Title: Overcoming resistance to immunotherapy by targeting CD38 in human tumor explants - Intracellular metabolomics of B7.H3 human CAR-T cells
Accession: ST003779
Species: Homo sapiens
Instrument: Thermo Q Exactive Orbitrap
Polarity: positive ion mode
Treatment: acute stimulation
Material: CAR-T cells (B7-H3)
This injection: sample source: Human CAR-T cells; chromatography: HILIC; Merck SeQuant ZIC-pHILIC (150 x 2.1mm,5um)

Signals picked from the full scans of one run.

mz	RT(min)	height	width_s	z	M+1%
141.077	4.64	7.8e5	6	-	-
169.109	4.64	7.4e5	6	-	-
233.163	4.64	4.3e5	9	-	-
334.114	4.66	2.0e6	15	1	16
352.064	4.66	9.4e5	17	-	-
118.082	4.66	8.5e5	14	-	-
117.081	4.66	6.7e5	9	-	-
114.062	4.66	3.7e5	10	-	-
436.109	4.68	2.4e6	22	1	16
392.119	4.68	2.0e6	22	1	20
327.012	4.68	1.9e6	19	1	13
500.152	4.68	8.2e5	14	-	-
165.066	4.68	7.0e5	25	-	-
117.081	4.68	5.3e5	10	-	-
271.045	4.68	5.1e5	21	-	-
117.089	4.68	5.1e5	8	-	-
116.079	4.68	3.9e5	16	-	-
243.050	4.68	3.7e5	23	-	-
272.077	4.68	3.7e5	29	-	-
599.086	4.68	3.6e5	9	-	-
237.087	4.68	3.0e5	37	-	-
300.069	4.70	7.1e5	15	-	-
135.056	4.70	3.4e5	35	-	-
306.082	4.72	3.5e5	24	-	-
155.045	4.74	2.4e6	35	1	8
255.109	4.74	6.0e5	19	-	-
289.042	4.74	5.6e5	8	-	-
193.084	4.74	4.1e5	17	-	-
199.091	4.74	3.2e5	37	-	-
305.077	4.74	3.1e5	22	-	-
230.086	4.74	3.1e5	23	-	-
198.186	4.74	3.1e5	175	-	-
295.140	4.76	7.2e5	41	-	-
270.109	4.76	5.7e5	21	-	-
328.140	4.76	4.3e5	29	-	-
245.113	4.78	2.6e6	23	1	13
241.155	4.78	2.5e6	22	1	12
306.156	4.80	4.4e5	28	-	-
296.136	4.80	4.4e5	20	-	-
454.135	4.81	2.3e6	17	1	25
229.155	4.81	1.2e6	22	-	-
231.124	4.81	1.0e6	16	-	-
176.105	4.81	7.1e5	6	-	-
218.104	4.83	6.0e5	9	-	-
236.115	4.83	4.3e5	15	-	-
247.130	4.83	3.6e5	6	-	-
85.076	4.85	2.1e6	6	-	-
88.076	4.85	1.8e6	20	-	-
176.122	4.85	1.1e6	15	-	-
129.110	4.85	7.0e5	15	-	-
463.159	4.85	6.9e5	16	-	-
229.109	4.85	5.4e5	26	-	-
263.124	4.85	5.0e5	19	-	-
155.101	4.85	3.9e5	14	-	-
127.098	4.85	3.1e5	26	-	-
158.090	4.87	1.2e6	15	-	-
230.140	4.87	7.5e5	20	-	-
175.117	4.87	7.4e5	14	-	-
176.124	4.87	4.9e5	13	-	-
131.049	4.87	3.4e5	12	-	-
290.087	4.89	8.6e5	81	-	-
118.065	4.89	8.5e5	15	-	-
414.246	4.89	3.6e5	17	-	-
110.078	4.89	3.3e5	15	-	-
149.060	4.89	3.1e5	15	-	-
103.054	4.91	9.4e5	16	-	-
140.080	4.91	8.8e5	16	-	-
199.116	4.91	6.4e5	13	-	-
174.107	4.91	4.5e5	17	-	-
220.077	4.91	3.8e5	14	-	-
270.133	4.91	3.6e5	19	-	-
144.081	4.91	3.6e5	13	-	-
151.061	4.91	3.5e5	21	-	-
152.108	4.93	1.3e6	15	-	-
114.073	4.93	8.5e5	16	-	-
178.118	4.93	6.9e5	16	-	-
217.140	4.93	5.4e5	16	-	-
129.109	4.95	3.9e5	17	-	-
174.048	4.95	3.7e5	34	-	-
287.088	4.97	2.1e6	41	-	-
127.050	4.97	1.1e6	36	-	-
158.045	4.97	9.5e5	16	-	-
169.085	4.97	7.7e5	16	-	-
103.087	5.01	2.0e6	6	-	-
155.093	5.01	1.5e6	5	-	-
117.066	5.01	1.5e6	5	-	-
145.097	5.01	1.4e6	5	-	-
139.098	5.01	1.4e6	5	-	-
181.109	5.01	1.4e6	3	-	-
156.077	5.01	1.4e6	5	-	-
169.109	5.01	1.3e6	5	-	-
194.104	5.01	1.2e6	5	-	-
123.067	5.01	1.2e6	5	-	-
217.120	5.01	1.2e6	5	-	-
115.087	5.01	1.2e6	5	-	-
165.078	5.01	1.2e6	5	-	-
164.093	5.01	1.1e6	5	-	-
197.104	5.01	1.1e6	5	-	-
141.077	5.01	1.0e6	6	-	-
177.114	5.01	1.0e6	6	-	-
209.104	5.01	9.5e5	6	-	-
206.104	5.01	9.4e5	5	-	-
205.109	5.01	9.0e5	6	-	-
142.098	5.01	8.9e5	6	-	-
208.120	5.01	8.7e5	8	-	-
102.066	5.01	8.3e5	8	-	-
178.109	5.01	8.2e5	10	-	-
131.082	5.01	8.2e5	8	-	-
232.120	5.01	7.6e5	6	-	-
87.056	5.01	7.4e5	6	-	-
87.092	5.01	7.3e5	5	-	-
183.088	5.01	7.3e5	5	-	-
204.125	5.01	7.0e5	6	-	-
116.082	5.01	7.0e5	12	-	-
130.098	5.01	6.5e5	10	-	-
183.124	5.01	6.1e5	5	-	-
84.056	5.01	6.0e5	8	-	-
222.135	5.01	5.9e5	6	-	-
121.076	5.01	5.5e5	22	-	-
250.130	5.01	5.3e5	13	-	-
219.099	5.01	5.1e5	7	-	-
186.088	5.01	4.4e5	39	-	-
114.055	5.01	4.3e5	30	-	-
235.119	5.01	4.0e5	9	-	-
219.124	5.01	4.0e5	27	-	-
207.088	5.01	3.8e5	12	-	-
156.113	5.01	3.7e5	7	-	-
141.102	5.01	3.4e5	17	-	-
100.051	5.01	3.4e5	27	-	-
243.117	5.01	3.1e5	28	-	-
203.093	5.01	3.0e5	15	-	-
239.114	5.03	3.4e5	28	-	-
113.035	5.05	6.5e5	36	-	-
273.109	5.05	4.1e5	55	-	-
251.124	5.05	3.7e5	30	-	-
288.091	5.07	3.2e5	31	-	-
257.094	5.09	5.7e5	21	-	-
213.105	5.09	5.1e5	12	-	-
193.061	5.09	4.2e5	57	-	-
119.082	5.09	3.7e5	13	-	-
291.082	5.09	3.2e5	13	-	-
117.066	5.11	9.9e5	5	-	-
194.104	5.11	9.1e5	5	-	-
232.095	5.11	7.5e5	21	-	-
175.072	5.11	6.3e5	38	-	-
285.156	5.11	3.4e5	30	-	-
158.124	5.11	3.4e5	10	-	-
128.119	5.11	3.0e5	22	-	-
172.072	5.12	5.1e5	31	-	-
105.074	5.12	4.1e5	37	-	-
295.158	5.12	3.5e5	35	-	-
186.076	5.14	2.4e6	21	1	12
168.113	5.14	2.0e6	30	1	11
189.074	5.14	1.1e6	15	-	-
335.072	5.14	9.1e5	30	-	-
244.082	5.14	6.8e5	20	-	-
231.108	5.14	4.1e5	15	-	-
276.145	5.16	9.4e5	45	-	-
287.141	5.16	7.7e5	7	-	-
259.093	5.16	7.5e5	17	-	-
120.102	5.16	3.4e5	9	-	-
185.084	5.16	3.0e5	13	-	-
167.082	5.18	2.5e6	22	-	-
102.055	5.18	2.0e6	46	-	-
123.081	5.18	1.7e6	15	-	-
123.055	5.18	1.6e6	20	-	-
331.131	5.18	8.8e5	13	-	-
100.076	5.18	5.3e5	26	-	-
226.069	5.18	4.4e5	14	-	-
282.119	5.18	3.6e5	33	-	-
214.181	5.18	3.0e5	91	-	-
146.081	5.20	6.7e5	46	-	-
210.115	5.20	5.6e5	9	-	-
415.099	5.20	4.5e5	43	-	-
98.097	5.20	4.1e5	9	-	-
186.089	5.20	3.1e5	8	-	-
172.080	5.20	3.0e5	35	-	-
294.155	5.22	2.0e6	43	-	-
248.094	5.22	7.0e5	14	-	-
285.072	5.22	4.3e5	35	-	-
352.067	5.22	4.2e5	10	-	-
310.148	5.22	3.6e5	7	-	-
252.034	5.24	1.5e6	57	-	-
314.088	5.24	1.2e6	10	-	-
138.055	5.24	6.5e5	26	-	-
262.165	5.24	6.4e5	22	-	-
202.095	5.24	5.9e5	21	-	-
313.092	5.24	5.1e5	10	-	-
260.151	5.24	4.4e5	23	-	-
184.061	5.24	4.2e5	49	-	-
138.043	5.24	3.6e5	9	-	-
285.126	5.24	3.3e5	9	-	-
159.028	5.26	1.6e6	13	-	-
302.104	5.26	3.2e5	13	-	-
175.002	5.26	3.2e5	10	-	-
124.040	5.28	7.9e5	19	-	-
234.135	5.28	7.0e5	14	-	-
243.124	5.28	5.7e5	30	-	-
173.081	5.28	5.3e5	17	-	-
155.101	5.28	5.0e5	14	-	-
